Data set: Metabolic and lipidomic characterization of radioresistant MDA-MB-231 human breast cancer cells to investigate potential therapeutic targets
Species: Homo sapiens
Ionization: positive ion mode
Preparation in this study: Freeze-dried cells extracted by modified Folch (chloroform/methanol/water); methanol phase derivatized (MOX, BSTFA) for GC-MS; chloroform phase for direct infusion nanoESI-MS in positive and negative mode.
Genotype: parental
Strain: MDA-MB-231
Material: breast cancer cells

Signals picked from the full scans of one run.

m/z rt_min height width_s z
766.4 0.89 1.7e4 6 1
630.5 0.89 1.6e4 1 -
611.1 0.90 3.1e4 9 -
592.9 0.90 2.9e4 4 -
822.9 0.90 2.2e4 11 1
777.1 0.90 1.8e4 10 -
583.3 0.90 1.7e4 2 -
780.5 0.90 1.7e4 3 -
848.9 0.90 1.6e4 2 -
896.0 0.90 2.7e4 7 -
836.2 0.90 1.9e4 3 1
1015.9 0.90 1.8e4 1 -
535.1 0.90 1.6e4 5 -
841.0 0.90 1.6e4 6 1
1041.8 0.90 1.6e4 5 -
895.2 0.90 2.5e4 7 -
797.7 0.90 2.4e4 4 -
641.1 0.90 2.1e4 4 1
593.4 0.90 2.1e4 2 -
704.2 0.90 2.0e4 5 -
590.8 0.90 1.9e4 7 -
735.5 0.90 1.9e4 6 -
1072.0 0.90 1.8e4 3 -
719.4 0.90 1.7e4 5 -
976.6 0.90 1.6e4 1 -
783.6 0.90 2.6e4 6 -
579.8 0.90 2.1e4 5 -
686.1 0.90 2.0e4 7 -
1019.5 0.90 1.9e4 1 -
531.7 0.90 1.9e4 3 -
824.5 0.90 1.9e4 3 -
827.8 0.90 1.8e4 3 -
731.5 0.90 1.7e4 2 -
626.7 0.90 2.2e4 7 -
894.7 0.90 1.8e4 2 -
809.8 0.90 1.6e4 3 -
762.6 0.91 3.3e4 5 -
718.6 0.91 2.9e4 3 -
783.2 0.91 1.8e4 6 -
748.7 0.91 2.6e4 5 1
608.3 0.91 2.4e4 5 -
1073.2 0.91 1.6e4 1 -
1036.7 0.91 2.6e4 4 -
564.2 0.91 2.6e4 9 -
1036.2 0.91 2.5e4 2 -
810.5 0.91 2.5e4 8 -
812.5 0.91 2.0e4 14 -
1044.9 0.91 1.8e4 3 -
1168.7 0.91 1.6e4 1 -
685.1 0.91 2.6e4 5 -
804.8 0.91 3.2e4 9 -
772.7 0.91 2.2e4 7 -
842.4 0.91 1.9e4 3 -
773.5 0.91 1.9e4 3 -
677.1 0.91 1.7e4 9 -
1039.8 0.91 1.6e4 5 -
789.7 0.92 3.2e4 7 -
579.3 0.92 2.8e4 3 -
1043.0 0.92 1.6e4 1 -
796.9 0.92 2.5e4 7 -
748.1 0.92 2.2e4 9 -
832.8 0.92 2.1e4 11 -
812.7 0.92 2.1e4 1 -
793.3 0.92 2.0e4 4 -
629.1 0.92 1.7e4 5 -
508.7 0.92 2.2e4 7 -
1033.2 0.92 1.9e4 14 -
797.3 0.92 1.9e4 6 -
607.5 0.92 1.7e4 6 -
769.5 0.92 2.3e4 4 -
508.9 0.92 2.0e4 1 -
798.2 0.92 1.9e4 11 -
1062.5 0.92 1.7e4 4 -
1070.3 0.92 1.6e4 1 -
762.6 0.92 2.9e4 2 -
816.6 0.92 2.2e4 4 -
768.6 0.92 2.2e4 1 -
805.5 0.92 2.1e4 2 -
687.9 0.92 2.0e4 9 -
809.0 0.92 1.9e4 2 -
754.4 0.92 1.9e4 4 -
1156.2 0.92 1.7e4 4 -
730.5 0.92 1.6e4 3 -
1027.0 0.93 2.6e4 1 -
611.7 0.93 2.1e4 5 -
794.5 0.93 1.9e4 5 -
1036.1 0.93 2.7e4 4 -
721.5 0.93 2.3e4 9 -
598.7 0.93 2.0e4 6 -
596.8 0.93 1.9e4 10 -
1070.7 0.93 1.9e4 4 -
1031.3 0.93 1.7e4 3 -
535.2 0.93 1.6e4 7 -
734.7 0.93 2.9e4 1 -
593.0 0.93 2.8e4 4 -
686.2 0.93 2.6e4 6 -
591.1 0.93 1.9e4 6 -
799.4 0.93 1.8e4 2 -
718.0 0.93 1.7e4 2 -
754.6 0.93 1.7e4 3 -
1070.1 0.93 1.7e4 3 -
1009.2 0.93 3.3e4 7 -
610.7 0.93 3.2e4 10 -
895.6 0.93 3.1e4 8 1
594.5 0.93 3.1e4 2 -
896.5 0.93 2.3e4 13 -
838.6 0.93 1.7e4 6 -
608.7 0.94 3.0e4 12 -
576.7 0.94 2.6e4 2 -
564.5 0.94 2.1e4 1 -
643.0 0.94 1.7e4 1 -
1042.1 0.94 1.7e4 5 -
684.1 0.94 2.5e4 4 -
748.4 0.94 2.3e4 9 -
1033.9 0.94 1.6e4 1 -
798.5 0.94 2.3e4 10 -
734.2 0.94 1.9e4 2 -
609.6 0.94 2.2e4 2 -
796.4 0.94 2.1e4 5 -
790.9 0.94 1.9e4 3 -
987.4 0.94 1.7e4 1 -
532.2 0.94 3.0e4 9 -
703.3 0.94 2.3e4 8 -
577.7 0.94 2.0e4 3 -
1169.1 0.94 1.8e4 1 -
1037.5 0.94 1.8e4 7 -
688.1 0.94 1.7e4 10 -
752.4 0.94 1.6e4 5 -
562.6 0.95 2.7e4 2 -
834.1 0.95 2.3e4 3 -
721.0 0.95 2.3e4 3 -
795.7 0.95 2.1e4 12 -
810.9 0.95 2.0e4 1 -
1041.1 0.95 1.6e4 2 -
731.7 0.95 1.6e4 2 -
706.5 0.95 3.0e4 10 -
762.4 0.95 2.7e4 5 -
795.4 0.95 2.0e4 5 -
773.0 0.95 1.7e4 2 -
774.7 0.95 2.3e4 9 -
774.6 0.95 2.3e4 6 -
835.0 0.95 2.2e4 6 -
719.8 0.95 2.1e4 5 -
986.2 0.95 2.0e4 5 -
625.0 0.95 1.9e4 14 -
959.6 0.95 1.7e4 4 -
814.6 0.95 3.0e4 1 -
676.2 0.95 2.1e4 6 -
537.0 0.95 1.9e4 3 -
594.2 0.95 3.0e4 7 -
832.0 0.95 2.2e4 9 -
615.2 0.95 2.0e4 6 -
813.5 0.95 1.8e4 4 -
537.0 0.95 1.7e4 8 -
762.0 0.96 3.2e4 1 -
1072.3 0.96 1.9e4 2 -
1031.7 0.96 1.8e4 1 -
780.6 0.96 1.7e4 3 -
748.0 0.96 1.7e4 2 -
1129.2 0.96 1.7e4 1 1
817.4 0.96 2.7e4 2 -
798.3 0.96 2.4e4 3 -
576.5 0.96 2.9e4 8 -
1169.3 0.96 2.3e4 7 1
707.7 0.96 1.7e4 1 -
819.7 0.96 3.4e4 3 -
895.4 0.96 2.6e4 6 -
810.5 0.96 2.3e4 11 -
592.2 0.96 1.9e4 3 -
671.7 0.96 1.6e4 2 -
799.9 0.96 2.5e4 4 -
1035.7 0.96 2.3e4 2 -
577.4 0.97 2.5e4 7 -
1040.3 0.97 2.5e4 2 -
735.5 0.97 1.9e4 8 -
813.5 0.97 1.8e4 5 -
616.6 0.97 1.7e4 3 -
1014.3 0.97 2.7e4 8 1
833.0 0.97 2.6e4 4 -
797.6 0.97 1.9e4 3 -
523.2 0.97 1.9e4 0 -
627.2 0.97 1.9e4 4 -
730.5 0.97 1.6e4 3 -
580.8 0.97 1.6e4 2 -
562.9 0.97 3.3e4 1 -
806.4 0.97 2.6e4 3 -
687.1 0.97 1.8e4 13 -
794.3 0.97 1.8e4 5 -
632.9 0.97 1.8e4 3 -
798.9 0.97 2.4e4 3 -
776.2 0.97 1.9e4 9 -
1041.3 0.97 1.7e4 3 -
706.2 0.97 1.6e4 2 -
748.5 0.97 2.5e4 1 -
535.2 0.97 2.1e4 4 -
792.4 0.97 2.1e4 6 -
772.6 0.97 2.0e4 8 -
668.1 0.97 1.7e4 6 -
622.9 0.97 1.7e4 1 -
816.6 0.98 2.6e4 4 -
809.4 0.98 2.5e4 4 -
595.2 0.98 2.5e4 1 -
1033.9 0.98 2.3e4 3 1
834.4 0.98 2.2e4 3 -
815.7 0.98 1.9e4 11 -
1056.1 0.98 1.9e4 1 -
841.3 0.98 1.7e4 1 -
504.7 0.98 1.6e4 2 -
746.1 0.98 1.6e4 2 -
768.5 0.98 2.8e4 6 -
1037.4 0.98 2.6e4 13 1
592.3 0.98 1.8e4 3 -
522.6 0.98 1.7e4 3 -
958.6 0.98 1.6e4 2 -
614.7 0.98 2.4e4 1 -
1043.4 0.98 1.6e4 6 -
718.5 0.98 3.0e4 3 -
897.1 0.98 2.4e4 1 -
624.8 0.98 1.9e4 3 -
1037.8 0.98 1.8e4 4 -
782.1 0.98 1.8e4 2 -
680.0 0.98 1.8e4 10 -
824.2 0.98 1.8e4 3 -
522.4 0.98 1.7e4 9 -
811.9 0.98 1.7e4 4 -
764.5 0.98 1.6e4 6 -
585.1 0.98 2.6e4 10 -
744.5 0.98 2.1e4 2 -
783.8 0.98 1.9e4 1 -
770.5 0.98 1.8e4 4 -
1037.2 0.98 1.8e4 4 -
1060.2 0.98 1.6e4 2 1
825.3 0.98 1.6e4 9 -
1015.3 0.98 1.6e4 7 -
895.6 0.99 3.1e4 1 -
594.4 0.99 3.0e4 3 -
1010.0 0.99 2.8e4 1 -
747.6 0.99 2.5e4 6 -
790.1 0.99 2.4e4 6 -
1007.4 0.99 1.7e4 3 -
1030.6 0.99 1.7e4 4 -
823.2 0.99 2.5e4 2 -
799.1 0.99 2.4e4 5 -
833.7 0.99 2.0e4 11 -
824.5 0.99 1.8e4 10 -
754.5 0.99 1.8e4 1 -
828.2 0.99 1.8e4 9 -
759.2 0.99 3.0e4 5 -
804.7 0.99 2.8e4 1 -
1036.0 0.99 2.6e4 15 -
799.8 0.99 2.5e4 10 -
986.3 0.99 2.3e4 4 -
592.4 0.99 2.0e4 10 -
809.7 0.99 1.9e4 4 -
593.6 0.99 1.9e4 3 -
822.8 0.99 1.8e4 14 -
1168.5 0.99 1.8e4 3 -
1031.9 0.99 1.8e4 1 1
735.6 0.99 1.7e4 3 -
960.0 0.99 1.6e4 1 -
944.9 0.99 1.6e4 2 1
684.1 0.99 2.6e4 4 -
1032.4 0.99 2.0e4 3 -
1041.7 0.99 1.9e4 7 1
730.6 0.99 1.8e4 3 -
607.8 0.99 1.7e4 3 -
815.2 0.99 2.5e4 8 -
783.6 0.99 2.4e4 8 -
794.5 0.99 2.3e4 3 -
533.1 0.99 2.0e4 3 -
537.3 0.99 1.9e4 4 -
1072.8 0.99 1.7e4 2 -
687.5 0.99 1.7e4 7 -
564.1 1.00 2.7e4 9 -
579.4 1.00 2.3e4 1 -
894.8 1.00 1.9e4 4 -
1062.1 1.00 1.7e4 1 -
1044.6 1.00 1.6e4 4 -
748.6 1.00 2.3e4 5 -
1024.4 1.00 2.2e4 1 1
1015.1 1.00 1.9e4 1 -
624.5 1.00 1.8e4 5 -
627.7 1.00 1.7e4 3 -
850.5 1.00 1.7e4 1 -
1033.4 1.00 1.6e4 1 -
1039.1 1.00 1.6e4 3 -
814.8 1.00 2.5e4 2 -
895.2 1.00 2.3e4 1 -
766.5 1.00 2.0e4 4 -
640.8 1.00 1.7e4 2 -
826.1 1.00 1.7e4 9 -
777.3 1.00 1.6e4 3 -
626.9 1.00 1.9e4 8 -
835.6 1.00 1.7e4 10 -
828.9 1.00 1.7e4 5 -
1032.9 1.00 1.7e4 1 -
793.6 1.00 1.7e4 2 -
830.6 1.00 1.6e4 4 -
776.5 1.00 1.6e4 1 -
812.6 1.01 2.2e4 4 -
821.9 1.01 1.9e4 3 -
792.6 1.01 1.7e4 5 -
772.4 1.01 1.7e4 3 -
1063.1 1.01 1.6e4 1 -
615.1 1.01 2.7e4 3 -
609.1 1.01 2.6e4 2 -
1072.1 1.01 1.8e4 2 -
600.9 1.01 1.8e4 3 -
770.6 1.01 1.7e4 5 -
1168.3 1.01 2.5e4 5 -
763.0 1.01 1.9e4 3 -
1084.3 1.01 1.7e4 2 -
616.6 1.01 1.7e4 1 -
677.1 1.01 1.6e4 4 -
733.6 1.01 3.2e4 4 -
592.6 1.01 2.4e4 8 -
796.4 1.01 2.3e4 10 -
809.3 1.01 2.1e4 6 -
584.5 1.01 2.0e4 2 -
1089.4 1.01 2.0e4 1 -
1056.8 1.01 1.7e4 3 -
550.9 1.01 1.6e4 5 -
815.1 1.01 2.9e4 8 -
585.1 1.01 2.8e4 8 -
798.7 1.01 2.8e4 2 -
825.4 1.01 2.7e4 2 -
613.1 1.01 2.3e4 7 -
831.6 1.01 1.9e4 3 -
607.0 1.01 1.6e4 4 -
834.7 1.02 2.4e4 3 -
811.6 1.02 2.3e4 8 -
684.2 1.02 2.2e4 5 -
747.4 1.02 2.1e4 2 -
799.3 1.02 2.0e4 16 -
1072.4 1.02 1.9e4 4 -
504.6 1.02 1.8e4 10 -
808.6 1.02 2.8e4 12 -
817.6 1.02 2.5e4 4 -
1035.5 1.02 2.4e4 1 -
833.2 1.02 2.1e4 3 -
1060.9 1.02 2.0e4 1 -
1054.5 1.02 1.9e4 5 -
623.6 1.02 1.7e4 4 -
782.5 1.02 3.4e4 11 -
895.5 1.02 3.2e4 17 -
594.7 1.02 3.2e4 1 -
733.5 1.02 3.1e4 8 -
703.4 1.02 2.8e4 8 -
797.0 1.02 1.9e4 3 -
823.7 1.02 1.9e4 13 -
768.3 1.02 1.8e4 1 -
680.2 1.02 1.8e4 2 -
590.9 1.02 1.7e4 2 -
746.6 1.02 3.3e4 7 -
769.4 1.02 1.8e4 7 -
944.3 1.02 1.8e4 1 -
577.9 1.02 3.2e4 5 -
608.8 1.02 2.8e4 11 -
598.7 1.02 2.2e4 4 1
775.5 1.02 2.2e4 6 -
626.7 1.02 2.1e4 10 -
773.6 1.02 1.9e4 2 -
624.1 1.02 1.7e4 2 -
822.8 1.02 1.7e4 1 -
806.0 1.02 1.7e4 4 -
614.8 1.02 1.7e4 4 -
789.6 1.03 3.4e4 5 -
985.4 1.03 2.4e4 6 -
794.4 1.03 2.3e4 5 -
1168.1 1.03 2.3e4 4 -
670.4 1.03 2.1e4 4 -
1039.2 1.03 1.9e4 4 -
1040.6 1.03 1.7e4 1 -
721.1 1.03 1.7e4 2 -
591.0 1.03 1.7e4 2 -
532.4 1.03 2.2e4 3 -
783.3 1.03 2.0e4 1 -
776.5 1.03 2.0e4 1 -
987.5 1.03 1.9e4 1 -
600.3 1.03 1.8e4 7 -
612.9 1.03 1.8e4 4 -
598.3 1.03 1.7e4 1 -
719.4 1.03 1.7e4 10 -
1014.4 1.03 3.1e4 6 -
768.5 1.03 3.0e4 7 -
822.3 1.03 1.9e4 10 -
1069.4 1.03 1.8e4 9 -
1037.8 1.03 1.7e4 5 -
813.8 1.03 1.6e4 2 -
561.2 1.03 1.6e4 3 -
721.4 1.03 3.0e4 1 -
585.0 1.03 2.9e4 6 1
985.1 1.03 2.5e4 2 -
508.6 1.03 2.3e4 6 -
704.7 1.03 2.1e4 3 -
1039.8 1.03 2.1e4 2 1
596.2 1.03 1.9e4 5 -
671.2 1.03 1.8e4 4 -
1038.2 1.03 1.7e4 7 -
1057.1 1.03 1.6e4 5 1
